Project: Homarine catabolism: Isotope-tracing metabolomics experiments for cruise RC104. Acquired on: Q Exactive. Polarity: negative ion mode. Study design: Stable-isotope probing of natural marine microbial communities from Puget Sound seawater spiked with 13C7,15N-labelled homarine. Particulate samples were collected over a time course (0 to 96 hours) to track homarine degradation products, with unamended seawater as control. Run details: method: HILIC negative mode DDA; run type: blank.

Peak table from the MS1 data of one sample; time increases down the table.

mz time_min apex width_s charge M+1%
131.0351 7.45 3.7e4 14 - -
157.0509 7.45 2.6e4 12 - -
116.0242 7.45 1.6e4 17 - -
149.0458 7.45 1.4e4 13 - -
189.0774 7.45 1.3e4 16 - -
212.0271 7.45 1.3e4 8 - -
355.1872 7.47 1.4e4 20 - -
184.0065 7.47 1.2e4 9 - -
211.2790 7.49 6.1e4 14 - -
212.8741 7.49 6.0e4 27 - -
103.9976 7.49 2.7e4 17 - -
104.9267 7.54 2.3e4 45 - -
61.1150 7.56 8.0e4 8 - -
161.0445 7.56 1.6e4 39 - -
94.0285 7.56 1.5e4 8 - -
211.7863 7.56 1.2e4 18 - -
246.9294 7.58 4.2e4 118 - -
156.9421 7.60 4.8e4 88 - -
61.0258 7.60 1.5e4 36 - -
212.1326 7.62 3.3e4 24 - -
222.9106 7.62 1.4e4 66 - -
61.0034 7.64 1.5e4 79 - -
206.9365 7.64 1.2e4 15 - -
61.0167 7.66 8.4e4 11 - -
222.9142 7.68 2.8e4 45 - -
61.0256 7.68 1.9e4 30 - -
159.8858 7.68 1.7e4 28 - -
122.9663 7.70 4.7e4 34 - -
181.9580 7.72 1.5e4 66 - -
157.0107 7.72 1.2e4 12 - -
280.9052 7.75 1.6e4 12 - -
212.1225 7.75 1.5e4 53 - -
157.0148 7.76 8.2e4 388 - -
212.1242 7.76 1.3e4 10 - -
176.8165 7.79 1.4e4 12 - -
99.9245 7.79 1.2e4 12 - -
159.0666 7.81 5.9e4 14 - -
144.0556 7.81 3.4e4 19 - -
165.0772 7.81 2.2e4 38 - -
102.9874 7.81 2.0e4 20 - -
151.0502 7.81 1.2e4 9 - -
143.9145 7.81 1.2e4 104 - -
62.9947 7.83 5.8e4 7 - -
115.0388 7.83 2.9e4 22 - -
110.0235 7.83 1.7e4 8 - -
174.0774 7.83 1.5e4 13 - -
141.0182 7.83 1.5e4 15 - -
122.0711 7.83 1.4e4 7 - -
130.0399 7.86 8.2e4 13 - -
118.0398 7.86 7.9e4 13 - -
171.0667 7.86 7.2e4 13 - -
163.0616 7.86 6.7e4 15 - -
123.0187 7.86 2.1e4 14 - -
146.0349 7.86 2.1e4 39 - -
173.0460 7.86 2.0e4 14 - -
164.0820 7.86 1.6e4 22 - -
110.0347 7.88 8.1e4 10 - -
157.0510 7.88 7.2e4 13 - -
107.0238 7.88 6.7e4 13 - -
138.0661 7.88 6.4e4 12 - -
175.0616 7.88 4.4e4 22 - -
134.0712 7.88 4.0e4 13 - -
66.0085 7.88 4.0e4 18 - -
162.0663 7.88 3.7e4 22 - -
108.0190 7.88 3.6e4 14 - -
116.0241 7.88 3.0e4 9 - -
216.0883 7.88 2.9e4 7 - -
76.9867 7.88 2.8e4 20 - -
121.0395 7.88 2.8e4 17 - -
135.0664 7.88 2.8e4 15 - -
96.0078 7.88 2.7e4 24 - -
160.0506 7.88 2.7e4 15 - -
161.0823 7.88 2.5e4 22 - -
150.0162 7.88 2.5e4 18 - -
135.0301 7.88 2.4e4 13 - -
164.0455 7.88 2.2e4 17 - -
119.0238 7.88 2.2e4 52 - -
61.1154 7.88 2.1e4 5 - -
187.0616 7.88 2.1e4 13 - -
185.0825 7.88 2.1e4 15 - -
184.0620 7.88 2.1e4 8 - -
69.0081 7.88 2.0e4 14 - -
174.0663 7.88 2.0e4 9 - -
202.0727 7.88 1.9e4 12 - -
183.0667 7.88 1.8e4 9 - -
152.0455 7.88 1.8e4 15 - -
120.0191 7.88 1.8e4 25 - -
127.0501 7.88 1.7e4 30 - -
160.0618 7.88 1.7e4 9 - -
154.9463 7.88 1.6e4 59 - -
151.0614 7.88 1.5e4 8 - -
142.0400 7.88 1.4e4 17 - -
98.0347 7.88 1.4e4 17 - -
178.0613 7.88 1.3e4 9 - -
117.0188 7.88 1.2e4 9 - -
61.0164 7.90 7.7e4 7 - -
61.0362 7.90 3.1e4 23 - -
139.9165 7.90 1.3e4 29 - -
124.9902 7.92 4.4e4 10 - -
130.0861 7.92 3.9e4 44 - -
121.0283 7.92 2.4e4 29 - -
129.0181 7.92 2.2e4 18 - -
161.0458 7.92 2.1e4 14 - -
190.0725 7.92 1.5e4 16 - -
104.0241 7.92 1.4e4 13 - -
84.0191 7.92 1.2e4 12 - -
113.0343 7.94 1.9e4 24 - -
133.0396 7.94 1.7e4 23 - -
138.0298 7.94 1.6e4 37 - -
100.0027 7.94 1.6e4 10 - -
116.0341 7.94 1.2e4 78 - -
212.1309 7.96 4.4e4 14 - -
168.0143 7.96 2.1e4 15 - -
84.0270 7.96 1.3e4 41 - -
92.0322 7.96 1.3e4 14 - -
99.9245 7.98 1.2e4 34 - -
132.8667 8.00 5.4e4 87 - -
73.0282 8.00 3.9e4 22 - -
235.9532 8.00 1.9e4 35 - -
117.0909 8.00 1.4e4 86 - -
211.2789 8.02 5.4e4 12 - -
212.8743 8.02 5.1e4 10 - -
150.0299 8.02 1.2e4 57 - -
164.0343 8.07 1.6e4 72 - -
158.9553 8.09 1.6e4 13 - -
157.0108 8.09 1.3e4 37 - -
61.0259 8.09 1.2e4 18 - -
189.0773 8.11 3.2e4 26 - -
139.9744 8.11 1.6e4 6 - -
204.9123 8.11 1.3e4 8 - -
200.9530 8.11 1.3e4 22 - -
210.0775 8.11 1.1e4 8 - -
162.0776 8.14 1.8e4 29 - -
202.0727 8.14 1.4e4 16 - -
141.0002 8.15 6.3e4 6 - -
190.0726 8.15 1.6e4 10 - -
200.0933 8.15 1.5e4 29 - -
304.9202 8.17 2.1e4 34 - -
95.9748 8.20 5.4e4 148 - -
94.9917 8.20 2.0e4 27 - -
136.8619 8.20 1.7e4 39 - -
248.9729 8.22 1.6e4 15 - -
280.9053 8.22 1.6e4 34 - -
108.0384 8.22 1.4e4 12 - -
96.9104 8.22 1.3e4 8 - -
109.0758 8.22 1.2e4 10 - -
61.9903 8.22 1.2e4 48 - -
61.0164 8.24 8.1e4 7 - -
156.9385 8.24 1.8e4 38 - -
154.9464 8.24 1.3e4 24 - -
172.9570 8.26 4.5e4 139 - -
61.0362 8.26 3.9e4 13 - -
212.3614 8.26 1.5e4 15 - -
78.9655 8.26 1.2e4 8 - -
61.9980 8.29 2.4e4 20 - -
134.8650 8.29 2.3e4 57 - -
228.0694 8.29 1.4e4 45 - -
211.7864 8.29 1.2e4 13 - -
61.1150 8.31 7.8e4 13 - -
125.0344 8.31 3.0e4 24 - -
161.0455 8.31 1.6e4 13 - -
84.0442 8.31 1.2e4 20 - -
166.0612 8.31 1.2e4 13 - -
108.0554 8.33 3.8e4 21 - -
133.0589 8.33 2.3e4 42 - -
96.9835 8.33 2.2e4 30 - -
181.9580 8.33 1.7e4 44 - -
187.0617 8.33 1.7e4 25 - -
132.0191 8.33 1.5e4 29 - -
139.0502 8.33 1.5e4 30 - -
191.0932 8.33 1.3e4 19 - -
174.9402 8.33 1.2e4 31 - -
96.9761 8.35 8.1e4 160 - -
134.8637 8.35 2.9e4 96 - -
256.9463 8.35 2.8e4 34 - -
148.9608 8.37 6.3e4 43 - -
173.0824 8.37 2.7e4 27 - -
94.0285 8.37 1.6e4 43 - -
124.0504 8.39 6.7e4 21 - -
133.0508 8.39 6.3e4 25 - -
122.0348 8.39 6.0e4 13 - -
147.0665 8.39 4.5e4 28 - -
114.9005 8.39 2.9e4 48 - -
160.0619 8.39 2.1e4 18 - -
107.0368 8.39 1.9e4 10 - -
98.0347 8.39 1.6e4 33 - -
112.0391 8.39 1.6e4 30 - -
184.0621 8.39 1.5e4 17 - -
174.0776 8.39 1.4e4 16 - -
131.0351 8.42 7.2e4 10 - -
97.0394 8.42 3.8e4 25 - -
182.9548 8.42 1.8e4 24 - -
95.0238 8.44 5.6e4 13 - -
108.0190 8.44 3.5e4 21 - -
76.9867 8.44 3.1e4 8 - -
90.0084 8.44 3.0e4 21 - -
152.0455 8.44 1.7e4 38 - -
158.0462 8.44 1.5e4 16 - -
264.9277 8.44 1.5e4 25 - -
225.0886 8.44 1.5e4 15 - -
120.0191 8.44 1.3e4 19 - -
104.0241 8.44 1.3e4 29 - -
206.9366 8.44 1.3e4 20 - -
117.0194 8.44 1.2e4 17 - -
148.0618 8.44 1.2e4 13 - -
61.1150 8.46 8.4e4 7 - -
198.9554 8.46 3.8e4 34 - -
105.9881 8.46 3.4e4 121 - -
212.0182 8.46 3.3e4 20 - -
174.9735 8.46 2.5e4 59 - -
214.9331 8.46 1.7e4 61 - -
258.9439 8.46 1.4e4 25 - -
230.9668 8.46 1.2e4 24 - -
121.0282 8.49 2.3e4 10 - -
173.9767 8.49 2.0e4 17 - -
198.0779 8.51 3.7e4 31 - -
206.9517 8.51 2.3e4 26 - -
322.9182 8.51 1.9e4 46 - -
190.9741 8.53 4.7e4 42 - -
238.9482 8.53 3.8e4 51 - -
268.0709 8.53 2.3e4 40 - -
176.8165 8.53 2.2e4 13 - -
188.9536 8.53 1.8e4 27 - -
222.9107 8.53 1.4e4 31 - -
115.0056 8.53 1.2e4 8 - -
178.8144 8.55 3.1e4 10 - -
191.9748 8.55 2.1e4 42 - -
240.9458 8.55 1.5e4 30 - -
139.9165 8.57 1.3e4 17 - -
119.0338 8.57 1.3e4 36 - -
172.9759 8.59 7.2e4 45 - -
212.1325 8.59 3.5e4 18 - -
160.8483 8.59 2.8e4 10 - -
142.9620 8.59 2.8e4 14 - -
138.0298 8.59 1.6e4 16 - -
200.9530 8.59 1.5e4 20 - -
257.9470 8.59 1.4e4 12 - -
94.9629 8.59 1.2e4 16 - -
61.1150 8.61 7.7e4 7 - -
141.0003 8.61 7.3e4 27 - -
131.0351 8.61 5.9e4 8 - -
211.2788 8.61 4.3e4 7 - -
93.0445 8.61 1.3e4 23 - -
63.9913 8.64 2.6e4 60 - -
192.9717 8.64 2.2e4 32 - -
87.0074 8.64 1.6e4 43 - -
158.8501 8.64 1.5e4 12 - -
163.8955 8.66 7.8e4 8 - -
165.8935 8.66 7.1e4 10 - -
91.0208 8.66 4.8e4 148 - -
141.0002 8.68 5.7e4 7 - -
73.0282 8.68 3.0e4 107 - -
236.8899 8.71 2.0e4 10 - -
118.9101 8.73 1.6e4 11 - -
252.8838 8.75 2.6e4 65 - -
172.0619 8.75 2.5e4 15 - -
61.0015 8.75 2.2e4 22 - -
160.9533 8.75 1.6e4 38 - -
140.0454 8.75 1.4e4 38 - -
120.9081 8.77 2.1e4 26 - -
123.6555 8.77 1.2e4 46 - -
80.9639 8.78 7.1e4 203 - -
61.0359 8.78 5.6e4 17 - -
211.2785 8.78 4.3e4 12 - -
80.9283 8.78 2.0e4 11 - -
173.0460 8.78 1.8e4 36 - -
141.0003 8.80 7.7e4 16 - -
169.8486 8.80 5.7e4 52 - -
233.9316 8.80 4.3e4 16 - -
212.0167 8.80 4.0e4 93 - -
61.9980 8.80 4.0e4 19 - -
207.8982 8.80 3.0e4 18 - -
188.0920 8.80 2.5e4 22 - -
144.9203 8.80 2.0e4 17 - -
78.9045 8.80 1.9e4 10 - -
61.0051 8.80 1.6e4 19 - -
178.8990 8.80 1.6e4 9 - -
61.0089 8.80 1.6e4 32 - -
180.8412 8.82 5.6e4 35 - -
300.6846 8.82 5.2e4 19 - -
356.8751 8.82 4.6e4 32 - -
200.8221 8.82 4.3e4 28 - -
455.8684 8.82 3.9e4 13 - -
459.8642 8.82 3.6e4 11 - -
216.8974 8.82 3.4e4 16 - -
80.9019 8.82 2.6e4 45 - -
235.9297 8.82 2.4e4 22 - -
245.8077 8.82 2.0e4 32 - -
371.6086 8.82 1.8e4 12 - -
135.0664 8.82 1.7e4 11 - -
92.0321 8.82 1.6e4 20 - -
160.8420 8.84 7.9e4 37 - -
178.8432 8.84 5.9e4 23 - -
158.8440 8.84 5.6e4 14 - -
457.8665 8.84 5.6e4 10 - -
307.6772 8.84 4.8e4 34 - -
260.7404 8.84 3.3e4 12 - -
300.6838 8.84 3.2e4 21 - -
203.9021 8.84 3.1e4 12 - -
240.8150 8.84 2.6e4 35 - -
387.6704 8.84 2.6e4 16 - -
470.8615 8.84 2.5e4 12 - -
468.8638 8.84 2.3e4 12 - -
171.8468 8.84 2.2e4 47 - -
304.7287 8.84 2.0e4 6 - -
115.0388 8.84 1.7e4 7 - -
375.6045 8.86 7.9e4 42 - -
118.0398 8.86 7.8e4 11 - -
391.6663 8.86 7.4e4 32 - -
157.0510 8.86 7.2e4 9 - -
377.6025 8.86 5.5e4 31 - -
205.9001 8.86 5.3e4 18 - -
144.0556 8.86 4.2e4 14 - -
212.1308 8.86 4.0e4 32 - -
266.7342 8.86 3.9e4 12 - -
116.0242 8.86 3.9e4 19 - -
202.0727 8.86 2.7e4 10 - -
135.0552 8.86 2.3e4 27 - -
187.0617 8.86 2.0e4 21 - -
150.0411 8.86 1.8e4 10 - -
472.8595 8.86 1.5e4 13 - -
162.8399 8.89 5.0e4 18 - -
198.8243 8.89 2.6e4 45 - -
228.0694 8.89 2.4e4 10 - -
258.8132 8.89 2.2e4 15 - -
165.0771 8.89 1.3e4 14 - -
373.6065 8.91 5.4e4 43 - -
393.6642 8.91 3.0e4 18 - -
202.8200 8.91 2.6e4 27 - -
354.8772 8.91 2.5e4 18 - -
80.9289 8.91 2.5e4 14 - -
302.7308 8.91 2.3e4 19 - -
360.8712 8.91 1.9e4 10 - -
61.0205 8.91 1.8e4 13 - -
260.8110 8.91 1.5e4 15 - -
231.9336 8.93 2.3e4 32 - -
298.8057 8.93 2.0e4 14 - -
123.6792 8.93 1.5e4 179 - -
218.8954 8.96 5.3e4 43 - -
308.6759 8.96 4.8e4 53 - -
139.9744 8.96 1.4e4 4 - -
165.0184 8.96 1.3e4 11 - -
389.6683 8.97 6.3e4 41 - -
138.9062 8.97 6.1e4 21 - -
239.1397 8.97 2.9e4 21 - -
78.9046 8.97 2.0e4 43 - -
379.6002 8.97 1.7e4 17 - -
61.0361 8.98 5.1e4 17 - -
220.8933 8.98 3.1e4 40 - -
212.2363 8.98 2.6e4 14 - -
123.7006 8.98 1.4e4 59 - -
112.9843 8.98 1.3e4 16 - -
176.9010 8.98 1.2e4 14 - -
212.0259 9.00 1.9e4 24 3 63
227.2010 9.00 1.8e4 13 - -
295.6887 9.00 1.5e4 34 - -
80.9537 9.00 1.2e4 6 - -
78.8806 9.00 1.2e4 7 - -
92.0492 9.02 4.0e4 24 - -
61.9980 9.02 3.9e4 51 - -
162.0663 9.02 3.1e4 7 - -
225.0888 9.02 1.6e4 10 - -
212.1321 9.05 4.0e4 10 - -
143.9194 9.05 3.4e4 42 - -
78.9304 9.05 1.6e4 45 - -
134.9594 9.07 4.0e4 38 - -
358.8732 9.07 3.9e4 47 - -
212.1230 9.07 2.4e4 64 - -
108.0384 9.07 1.6e4 16 - -
169.0973 9.07 1.6e4 11 - -
144.9203 9.09 1.6e4 5 - -
100.9448 9.09 1.4e4 12 - -
132.0192 9.09 1.3e4 12 - -
198.9554 9.12 1.7e4 14 - -
236.8900 9.14 2.6e4 34 - -
178.8989 9.14 2.2e4 26 - -
80.9022 9.14 2.1e4 28 - -
138.0185 9.14 1.8e4 32 - -
118.9101 9.14 1.8e4 27 - -
90.9322 9.15 2.3e4 76 - -
258.8132 9.15 2.0e4 10 - -
116.0704 9.15 1.5e4 20 - -
254.8880 9.18 2.9e4 37 - -
61.0049 9.18 1.8e4 8 - -
116.9583 9.18 1.8e4 34 - -
277.7577 9.18 1.7e4 14 - -
158.0460 9.19 1.9e4 11 - -
115.0388 9.19 1.4e4 48 - -
141.9653 9.19 1.3e4 12 - -
136.9083 9.21 4.5e4 49 - -
61.0015 9.21 3.3e4 12 - -
387.6704 9.21 2.3e4 17 - -
123.0188 9.21 1.8e4 10 - -
159.0666 9.24 4.5e4 6 - -
61.0257 9.24 2.2e4 52 - -
146.0964 9.24 1.8e4 34 - -
190.0726 9.24 1.7e4 25 - -
61.0026 9.24 1.4e4 12 - -
311.1685 9.24 1.1e4 10 - -
88.0391 9.26 6.2e4 201 - -
